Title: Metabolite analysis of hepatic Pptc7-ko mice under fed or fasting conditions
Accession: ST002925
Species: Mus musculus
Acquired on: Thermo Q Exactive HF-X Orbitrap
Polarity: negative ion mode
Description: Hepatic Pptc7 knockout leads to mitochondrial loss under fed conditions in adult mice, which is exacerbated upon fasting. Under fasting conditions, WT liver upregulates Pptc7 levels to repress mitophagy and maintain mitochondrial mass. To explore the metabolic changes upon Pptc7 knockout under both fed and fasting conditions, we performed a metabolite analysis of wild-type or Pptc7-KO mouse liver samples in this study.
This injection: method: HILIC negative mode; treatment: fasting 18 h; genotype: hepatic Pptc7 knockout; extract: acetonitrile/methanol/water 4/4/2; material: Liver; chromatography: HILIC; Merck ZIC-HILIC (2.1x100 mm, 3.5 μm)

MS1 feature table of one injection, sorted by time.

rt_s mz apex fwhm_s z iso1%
519 136.9904 9.2e5 38 - -
519 147.9622 8.1e5 61 - -
519 141.0460 7.8e5 7 - -
519 595.3199 6.8e5 5 1 27
520 140.9844 7.4e5 10 - -
523 169.9282 6.7e5 42 - -
523 199.0373 1.9e6 5 1 6
523 119.9461 1.2e6 7 - -
523 202.9870 1.0e6 16 - -
523 99.0078 9.5e5 5 - -
524 148.9694 1.4e6 62 - -
525 305.0231 1.2e6 53 - -
525 128.0345 9.8e5 2 - -
527 123.9012 2.2e6 7 - -
527 119.9461 1.3e6 4 - -
527 143.9906 3.0e6 101 - -
527 127.0008 1.5e6 3 - -
528 146.8496 1.3e6 14 - -
528 141.1268 1.2e6 3 - -
528 141.0481 6.8e5 7 - -
529 124.0065 1.3e6 5 - -
529 79.9564 2.0e6 4 - -
530 111.9463 1.0e6 3 - -
532 230.0466 1.6e6 5 1 8
532 119.9461 1.1e6 3 - -
532 306.0334 1.1e6 6 1 8
532 217.0479 1.9e6 13 1 8
532 140.9845 8.6e5 6 - -
533 84.9502 1.3e6 17 - -
533 199.0372 1.1e6 4 - -
533 160.0609 7.9e5 5 - -
535 244.0673 2.5e6 13 - -
535 219.0452 6.8e5 11 - -
535 220.9956 2.0e6 59 - -
535 456.9957 1.4e6 36 - -
535 300.0096 8.3e5 54 1 22
535 184.0097 7.7e5 59 - -
536 120.0375 1.6e6 25 - -
536 116.9716 9.5e5 51 - -
536 129.0185 1.3e6 33 1 10
537 374.9924 4.8e6 39 1 13
538 99.0079 1.0e6 4 - -
539 224.9619 2.0e6 5 - -
539 141.9796 1.0e6 5 - -
540 75.0078 1.5e6 25 - -
540 174.9918 1.6e6 64 - -
541 223.0197 5.1e6 96 1 8
542 283.0287 2.7e6 55 1 16
542 141.0465 8.9e5 24 - -
542 99.0078 1.1e6 2 - -
543 140.9077 2.4e6 21 - -
543 216.7958 9.4e5 22 - -
543 116.0344 2.8e6 4 1 4
543 124.0065 9.3e5 3 - -
544 143.0203 1.5e6 92 - -
545 203.0227 3.2e6 58 - -
545 127.0004 2.3e6 18 1 6
545 359.0149 2.2e6 53 1 23
545 381.0095 2.0e6 40 - -
545 87.0078 7.9e5 14 - -
545 236.9710 7.1e5 55 - -
545 120.0374 1.8e6 37 - -
545 68.0132 1.2e6 79 - -
546 116.0246 2.0e6 14 - -
547 111.9463 7.1e5 4 - -
547 114.9354 7.1e5 29 - -
547 127.0004 2.0e6 36 - -
548 141.1232 1.8e6 21 - -
548 217.2071 6.9e5 21 - -
550 116.0345 2.0e6 4 - -
550 219.9773 1.2e6 61 - -
550 140.9854 1.1e6 9 - -
551 238.0931 4.5e6 31 - -
551 136.9904 1.2e6 47 - -
553 84.9502 1.8e6 15 - -
553 356.0641 8.9e5 7 1 14
554 198.0743 5.3e6 7 1 7
554 274.0610 4.1e6 6 1 9
554 79.9564 3.4e6 3 - -
554 124.0065 1.7e6 2 - -
554 258.0834 1.2e6 6 1 17
554 296.1352 2.5e6 5 1 14
554 212.0593 9.4e5 6 - -
555 99.0078 1.1e6 14 - -
555 87.0078 1.2e6 18 - -
555 98.0238 9.1e5 6 - -
555 102.0551 8.6e5 5 - -
555 231.0233 7.3e5 4 - -
555 192.9582 6.4e5 55 - -
556 202.0258 2.4e6 56 - -
556 116.0245 1.8e6 17 - -
556 165.0333 7.5e5 5 - -
556 180.0590 8.8e5 13 - -
556 378.2419 7.2e5 4 - -
557 152.9951 2.6e6 4 - -
557 71.0128 4.3e6 17 - -
557 84.9502 1.7e6 5 - -
557 141.0479 6.7e5 4 - -
558 85.0285 1.2e6 13 - -
559 161.0448 3.7e6 17 1 7
559 222.1344 4.3e6 7 1 10
559 143.0341 2.3e6 16 - -
559 79.9563 1.9e6 9 - -
559 140.9856 9.1e5 11 - -
559 111.9463 9.0e5 4 - -
560 131.0342 7.8e5 22 - -
561 101.0235 3.5e6 23 1 5
561 221.0663 1.8e6 6 1 10
561 197.0119 6.5e5 71 - -
562 124.0065 7.3e5 4 - -
563 146.0451 3.4e6 3 1 5
563 84.9502 1.7e6 22 - -
563 130.0865 1.8e6 5 - -
564 262.0697 1.8e6 5 1 11
564 152.9951 1.6e6 3 - -
564 360.1302 9.8e5 4 - -
564 338.0560 8.6e5 5 1 19
565 140.9076 2.0e6 12 1 5
566 124.0065 1.3e6 2 - -
568 141.1233 1.3e6 17 - -
568 145.0610 1.3e6 5 - -
568 99.0078 1.3e6 6 - -
568 269.0755 9.7e5 5 - -
568 111.9463 9.2e5 4 - -
568 146.8496 8.3e5 9 - -
568 125.0712 6.5e5 5 - -
569 130.0865 1.4e6 7 - -
570 128.0708 1.9e6 6 1 10
570 272.0501 7.3e5 5 - -
570 124.0065 1.0e6 2 - -
571 114.9353 7.3e5 4 - -
572 141.0479 6.7e5 16 - -
572 145.0135 1.0e6 28 - -
573 203.0670 6.5e5 5 - -
574 140.9847 6.9e5 2 - -
575 216.0987 5.5e6 5 1 9
575 173.0925 1.2e6 5 1 10
575 124.0065 2.7e6 3 - -
576 136.9904 1.1e6 9 - -
577 173.0561 3.8e6 5 1 7
577 686.1424 7.2e5 3 1 24
578 254.9610 9.9e5 33 - -
578 119.9461 7.1e5 9 - -
579 292.8917 4.5e6 14 - -
579 196.0723 4.1e6 6 1 10
579 310.9022 4.1e6 14 - -
579 292.9460 3.0e6 19 - -
579 370.8689 2.9e6 14 1 28
579 391.9085 1.9e6 19 1 26
579 116.0245 1.7e6 3 - -
579 167.9311 1.3e6 23 - -
579 148.9694 9.2e5 24 - -
579 430.8357 9.0e5 12 1 29
579 311.9017 8.8e5 16 - -
579 293.8912 8.5e5 15 - -
581 140.9859 7.9e5 5 - -
582 79.9564 4.0e6 5 - -
582 111.9463 1.6e6 5 - -
582 116.0245 1.5e6 6 - -
583 140.9071 1.2e6 6 - -
586 220.0072 1.8e6 5 - -
586 129.0185 1.7e6 18 1 9
586 111.0079 1.4e6 30 1 6
587 525.6649 6.2e6 3 2 50
587 151.0176 4.6e6 4 1 4
587 116.0708 2.7e6 3 - -
587 290.9452 2.5e6 9 1 13
587 196.0587 1.3e6 5 - -
587 112.9872 1.2e6 11 - -
587 84.9503 2.2e6 12 - -
587 88.0395 1.9e6 6 - -
587 99.0078 1.7e6 21 - -
587 102.0188 7.7e5 28 - -
588 524.6569 2.9e6 3 2 38
588 123.9012 2.5e6 28 - -
588 120.0375 1.5e6 6 - -
588 207.0508 1.2e6 5 - -
588 140.9858 7.3e5 4 - -
588 507.6656 6.5e5 3 2 34
588 512.6571 4.1e6 4 2 42
589 511.6488 2.6e6 4 2 48
589 253.0022 1.5e6 6 - -
589 174.0165 8.3e5 7 - -
589 252.0660 6.5e5 7 - -
590 184.0585 2.2e6 5 - -
590 260.0453 8.8e5 5 - -
590 131.0454 7.4e5 5 - -
590 198.0434 7.3e5 5 - -
590 499.6501 5.8e6 3 2 47
590 498.6417 3.5e6 3 2 38
590 116.0246 1.5e6 16 - -
590 274.9502 1.1e6 7 1 12
590 510.6412 6.6e5 3 - -
591 270.1019 7.7e5 29 - -
592 174.8741 6.3e6 5 1 7
592 175.1724 4.4e6 4 - -
592 79.9564 3.9e6 2 - -
592 497.6338 1.9e6 3 2 39
592 140.9075 1.0e6 5 - -
592 141.1233 8.1e5 4 - -
592 485.6344 4.3e6 4 2 46
592 175.0656 2.6e6 6 - -
592 351.0571 1.6e6 6 - -
592 260.0025 9.9e5 6 1 13
592 88.0112 8.3e5 6 - -
592 217.1078 7.0e5 5 - -
593 174.4577 6.5e5 6 - -
593 103.0391 1.7e6 5 - -
594 473.6343 4.9e6 4 2 40
594 484.6256 8.9e5 4 2 58
594 371.0833 7.4e5 4 1 16
594 294.8882 6.8e5 10 - -
595 472.6264 3.8e6 3 2 41
595 259.1300 1.2e6 4 1 13
595 156.9435 7.2e5 26 - -
596 435.0666 8.3e5 4 - -
596 233.9780 6.8e5 43 - -
596 140.9077 8.6e5 7 - -
597 245.0432 6.0e6 5 1 7
597 158.9384 2.8e6 19 - -
597 459.6187 2.4e6 4 2 37
597 135.9702 9.9e5 12 - -
598 784.1512 6.6e6 4 1 30
598 134.8939 3.9e6 5 - -
598 391.5717 2.5e6 4 2 33
598 314.9302 2.1e6 10 - -
598 315.9273 1.4e6 9 - -
598 195.9053 1.3e6 7 1 10
598 806.1329 1.2e6 4 1 30
598 177.0399 1.0e6 9 - -
598 147.0291 8.9e5 12 - -
598 161.9129 8.9e5 5 - -
598 413.0916 7.7e5 5 1 16
598 373.8978 7.6e5 8 - -
598 277.0541 6.7e5 7 - -
598 230.9967 6.6e5 3 - -
599 272.8834 2.7e6 7 - -
599 84.9502 2.2e6 8 - -
599 136.8908 1.4e6 6 - -
599 236.9530 1.2e6 10 1 26
599 237.9502 9.3e5 10 - -
599 117.9278 8.8e5 11 - -
599 132.8671 8.0e5 6 - -
599 458.6109 7.8e5 3 2 33
599 174.9541 3.2e6 31 - -
599 586.0963 3.0e6 3 1 19
599 135.9702 1.1e6 4 - -
599 96.9752 1.0e6 27 - -
599 167.9312 1.0e6 9 - -
599 157.0051 7.9e5 43 - -
599 350.8607 7.8e5 6 1 25
600 292.8917 5.1e6 11 - -
600 310.9023 5.0e6 11 - -
600 173.9569 4.2e6 34 1 15
600 233.9241 2.5e6 12 1 12
600 181.0283 2.3e6 3 - -
600 187.1083 1.9e6 5 1 10
600 234.9214 1.8e6 12 - -
600 430.8358 1.1e6 9 1 36
600 155.9461 9.0e5 33 - -
600 312.8988 6.9e5 9 - -
600 295.9204 6.5e5 9 - -
600 208.9343 4.4e6 12 - -
600 370.8689 3.4e6 9 1 27
600 156.9977 2.4e6 44 - -
600 210.9313 1.8e6 12 - -
600 336.8988 1.6e6 16 - -
600 311.9018 1.2e6 9 - -
600 293.8912 1.1e6 10 - -
600 288.9092 8.0e5 11 - -
601 391.9086 4.0e6 9 1 20
601 286.9121 2.0e6 12 - -
601 366.0800 1.2e6 4 1 14
601 144.0659 9.6e5 4 - -
601 469.8859 9.2e5 8 - -
601 208.9848 2.1e6 3 - -
602 375.9502 5.1e6 3 1 16
602 241.0119 3.0e6 3 1 7
602 445.6030 2.7e6 3 2 29
602 303.0328 2.1e6 4 - -
602 453.9278 2.1e6 3 1 26
602 151.0119 1.4e6 3 - -
602 135.9443 1.1e6 6 - -
602 155.0455 7.8e5 11 - -
602 531.9054 7.2e5 3 - -
602 297.9727 4.8e6 5 - -
602 193.0350 8.1e5 5 - -
604 206.0101 5.7e6 10 - -
604 281.9967 1.4e6 9 - -
604 320.0658 9.0e5 8 - -
604 228.0877 7.0e5 4 - -
604 133.0137 6.6e5 4 - -
604 401.9464 6.5e5 8 - -
604 165.0398 2.8e6 10 - -
604 305.0814 1.9e6 4 - -
604 411.9839 8.5e5 8 - -
604 419.9572 7.8e5 8 - -
605 124.0337 4.1e6 4 - -
605 230.1032 4.0e6 4 - -
605 181.0283 2.4e6 3 - -
605 187.0026 1.4e6 7 - -
605 123.3700 1.0e6 3 - -
605 346.9902 7.5e5 7 - -
605 343.0817 6.7e5 4 - -
605 123.9341 5.8e6 5 - -
605 124.0804 3.5e6 5 - -
605 936.6031 6.7e5 6 - -
605 248.9488 6.5e5 5 - -
606 501.0472 5.3e6 5 - -
606 111.9462 2.0e6 4 - -
606 521.0334 1.3e6 6 - -
606 81.9606 1.1e6 6 - -
606 80.9558 9.9e5 5 - -
606 286.9780 9.7e5 7 - -
606 81.9522 6.4e6 6 - -
606 124.3469 2.6e6 4 - -
606 123.6679 2.6e6 3 - -
606 123.5953 1.6e6 5 - -
606 124.3443 1.6e6 5 - -
606 123.6704 1.5e6 3 - -
606 93.9716 6.4e5 5 - -
607 124.4178 2.4e6 3 - -
607 80.9642 2.1e6 6 - -
607 248.7661 2.1e6 4 - -
607 374.0368 1.8e6 5 - -
607 125.9102 1.6e6 3 - -
607 249.2742 1.5e6 4 - -
607 123.3032 1.3e6 4 - -
607 126.0928 1.2e6 3 - -
607 124.7167 9.6e5 5 - -
607 811.5898 9.5e5 5 2 61
607 123.5981 9.1e5 3 - -
607 122.9960 7.2e5 5 - -
607 126.0275 6.4e5 6 - -
607 874.0967 5.5e6 5 1 34
607 106.9800 3.5e6 6 - -
607 150.0221 2.1e6 6 - -
607 250.0192 1.3e6 5 - -
607 223.9324 1.3e6 6 - -
607 123.3710 1.2e6 3 - -
607 999.1111 1.1e6 6 - -
607 124.6480 9.0e5 6 - -
607 128.0066 7.3e5 7 - -
608 473.1019 1.9e6 3 - -
609 330.1308 4.9e6 4 1 18
609 452.1382 4.8e6 3 1 18
609 431.5871 1.1e6 3 - -
609 433.1131 1.1e6 4 - -
609 661.1038 6.4e5 2 - -
609 119.9752 1.9e6 6 - -
609 337.0779 1.2e6 5 - -
609 231.9921 8.4e5 6 - -
610 116.0708 3.8e6 13 - -
610 411.0752 2.2e6 3 - -
610 103.0028 1.6e6 4 - -
610 123.9013 1.3e6 12 - -
610 136.8908 2.0e6 5 - -
610 433.0569 1.6e6 5 - -
610 133.0135 1.5e6 6 - -
610 508.1291 1.3e6 6 - -
610 308.0988 1.1e6 4 - -
610 202.1081 7.4e5 4 - -
610 262.1297 6.8e5 4 - -
610 158.1179 6.7e5 3 - -
611 134.8938 6.6e6 5 - -
611 158.9384 2.5e6 12 - -
611 254.0154 2.4e6 21 - -
611 131.0342 2.4e6 9 - -
611 201.0251 1.9e6 28 - -
611 161.9129 1.5e6 5 - -
611 130.0865 1.4e6 63 - -
611 135.9443 1.1e6 8 - -
611 264.0408 9.9e5 4 - -
611 84.9502 3.6e6 13 - -
611 594.0627 1.2e6 4 - -
611 134.0464 7.9e5 18 - -
612 365.1355 1.5e6 4 1 19
612 116.0246 1.4e6 13 - -
612 136.0066 7.6e5 5 - -
612 135.8940 7.2e5 5 - -
612 368.0634 1.9e6 4 1 15
612 241.0117 1.5e6 3 1 10
612 117.9278 1.1e6 23 - -
612 573.1255 7.4e5 4 1 27
612 595.1103 7.2e5 3 - -
613 375.9501 1.8e6 10 1 16
613 558.0645 1.7e6 5 - -
613 538.0032 1.0e6 3 1 26
613 446.1103 9.0e5 5 1 15
613 378.1043 6.8e5 4 - -
614 111.9463 9.8e5 5 - -
615 424.5795 3.0e6 4 2 34
615 540.0542 1.0e6 5 - -
615 154.8760 8.1e5 18 - -
615 140.9077 6.4e5 5 - -
615 292.9460 2.9e6 21 - -
615 208.9846 1.4e6 6 - -
615 91.0292 1.2e6 8 - -
616 103.0391 2.0e6 12 1 6
616 143.9907 7.1e5 23 - -
